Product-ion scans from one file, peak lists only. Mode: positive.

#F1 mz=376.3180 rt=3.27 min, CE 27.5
376.3149(100)

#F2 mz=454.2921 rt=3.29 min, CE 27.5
104.1066(17)  313.2728(100)

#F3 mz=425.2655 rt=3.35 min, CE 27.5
85.0282(100)  365.1931(49)  425.2657(38)

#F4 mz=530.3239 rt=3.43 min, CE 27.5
133.1008(100)  389.3042(68)

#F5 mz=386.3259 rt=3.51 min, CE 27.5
69.1059(43)  85.0283(50)  99.0438(100)  386.3231(57)

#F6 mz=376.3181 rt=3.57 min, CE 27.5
69.0620(2)  69.1276(2)  69.1586(2)  376.3174(100)

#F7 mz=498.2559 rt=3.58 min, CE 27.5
104.1065(12)  167.9795(39)  184.0730(45)  185.0764(19)  186.0775(14)  437.2032(100)  498.2559(37)

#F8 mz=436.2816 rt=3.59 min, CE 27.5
69.1600(100)

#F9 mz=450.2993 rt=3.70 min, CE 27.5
85.0282(100)  218.1648(88)

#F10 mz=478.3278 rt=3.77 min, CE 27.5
86.0962(48)  478.3281(100)

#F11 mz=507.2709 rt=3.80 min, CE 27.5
69.0013(10)  507.2708(100)

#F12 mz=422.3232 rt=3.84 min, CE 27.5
363.2497(100)

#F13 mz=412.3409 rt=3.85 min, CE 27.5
60.0558(70)  85.0283(100)  353.2667(40)  412.3409(59)

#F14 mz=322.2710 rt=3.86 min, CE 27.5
322.2709(100)

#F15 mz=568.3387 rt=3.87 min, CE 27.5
98.3443(45)  184.0728(100)

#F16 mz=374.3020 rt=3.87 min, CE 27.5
374.2141(100)  374.3016(75)

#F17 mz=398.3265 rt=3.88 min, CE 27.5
85.0283(100)  149.0229(54)  398.3251(75)

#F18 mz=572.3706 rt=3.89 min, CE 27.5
98.3456(41)  104.1067(50)  184.0730(100)

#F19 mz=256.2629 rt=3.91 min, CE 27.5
88.0755(4)  256.2630(100)

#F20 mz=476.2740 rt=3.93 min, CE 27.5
85.0282(100)

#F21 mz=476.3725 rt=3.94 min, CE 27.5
69.0620(38)  85.0282(88)  89.0595(57)  433.2319(60)  476.3718(100)

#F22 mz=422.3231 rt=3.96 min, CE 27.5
363.2494(100)

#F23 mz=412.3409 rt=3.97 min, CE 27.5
60.0558(55)  69.0189(35)  85.0283(100)  353.2671(34)  412.3406(67)

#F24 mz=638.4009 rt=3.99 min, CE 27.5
69.1765(15)  86.0961(16)  184.0731(100)

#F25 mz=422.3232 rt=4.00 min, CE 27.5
69.0946(25)  363.2497(100)

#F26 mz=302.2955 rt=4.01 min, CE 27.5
284.2850(100)

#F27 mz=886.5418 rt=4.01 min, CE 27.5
68.9790(40)  184.0730(100)

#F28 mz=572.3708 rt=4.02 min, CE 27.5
104.1066(72)  184.0729(100)

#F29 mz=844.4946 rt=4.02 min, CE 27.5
69.0005(100)  69.1006(70)

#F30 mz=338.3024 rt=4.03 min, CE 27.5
69.0699(45)  81.0696(41)  83.0854(56)  95.0854(47)  97.1011(57)  303.3038(52)  321.3146(40)  338.3016(100)

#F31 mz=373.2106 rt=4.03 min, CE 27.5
343.0809(2)  373.2104(100)

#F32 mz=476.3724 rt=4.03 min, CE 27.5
68.9822(50)  85.0283(85)  433.2314(57)  476.3727(100)

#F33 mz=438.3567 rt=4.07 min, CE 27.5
68.9748(47)  89.0595(63)  99.0439(59)  239.1483(41)  266.2840(100)  284.2946(78)  420.2869(40)

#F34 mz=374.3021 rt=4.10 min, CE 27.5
68.9867(31)  69.0832(30)  374.3020(100)

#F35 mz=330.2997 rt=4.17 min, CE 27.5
74.0599(21)  98.9839(100)  174.9918(7)  176.9886(12)  330.2986(5)

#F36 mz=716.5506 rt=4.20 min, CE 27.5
68.9562(100)  89.0594(71)

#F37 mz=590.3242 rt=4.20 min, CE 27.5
69.1792(39)  88.0754(100)  88.1118(93)  184.0733(39)

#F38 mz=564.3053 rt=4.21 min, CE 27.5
59.0605(90)  60.0558(100)  60.0809(84)  184.0731(68)

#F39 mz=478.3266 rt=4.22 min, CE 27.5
86.0960(54)  478.3276(100)

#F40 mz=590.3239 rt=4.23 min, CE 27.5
88.0755(100)  88.1119(67)

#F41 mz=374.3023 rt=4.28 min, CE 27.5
374.3016(100)  374.3616(56)

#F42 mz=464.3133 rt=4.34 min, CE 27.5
69.2175(78)  292.2991(100)

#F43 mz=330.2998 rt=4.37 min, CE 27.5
87.0439(7)  98.9840(100)  174.9921(7)  176.9887(10)  330.2985(14)

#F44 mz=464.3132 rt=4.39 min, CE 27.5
68.9569(97)  69.1047(90)  292.2996(100)  310.3098(95)

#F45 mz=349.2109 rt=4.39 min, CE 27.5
349.2105(100)

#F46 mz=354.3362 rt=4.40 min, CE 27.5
97.1010(91)  184.8888(100)  354.3358(92)

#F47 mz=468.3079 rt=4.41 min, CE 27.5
69.2241(58)  89.0595(61)  133.1011(100)  327.2911(71)

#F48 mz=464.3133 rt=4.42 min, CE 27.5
292.3006(100)

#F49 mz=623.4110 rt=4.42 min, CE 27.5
86.0964(16)  184.0731(100)  185.0765(21)

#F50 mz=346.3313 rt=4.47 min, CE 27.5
112.0994(63)  346.3300(100)

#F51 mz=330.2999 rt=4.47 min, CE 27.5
69.0520(4)  87.0439(7)  98.9840(100)  174.9918(7)  176.9890(11)  330.2988(13)

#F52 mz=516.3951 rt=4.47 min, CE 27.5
292.1984(100)

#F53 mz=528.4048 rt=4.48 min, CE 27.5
68.9230(100)

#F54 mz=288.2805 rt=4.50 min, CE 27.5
90.9764(41)  106.0861(57)  270.2694(100)

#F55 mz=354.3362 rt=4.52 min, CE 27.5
69.0560(100)

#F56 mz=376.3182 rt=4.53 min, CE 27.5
376.2260(21)  376.3177(100)

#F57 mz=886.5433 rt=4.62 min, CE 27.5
68.9156(39)  86.0962(25)  184.0730(100)

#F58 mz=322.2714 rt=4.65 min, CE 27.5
322.2713(100)

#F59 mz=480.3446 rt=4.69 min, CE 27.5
68.9159(100)  104.1068(80)  480.3423(88)

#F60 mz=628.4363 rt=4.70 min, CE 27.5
325.2107(96)  326.2131(100)
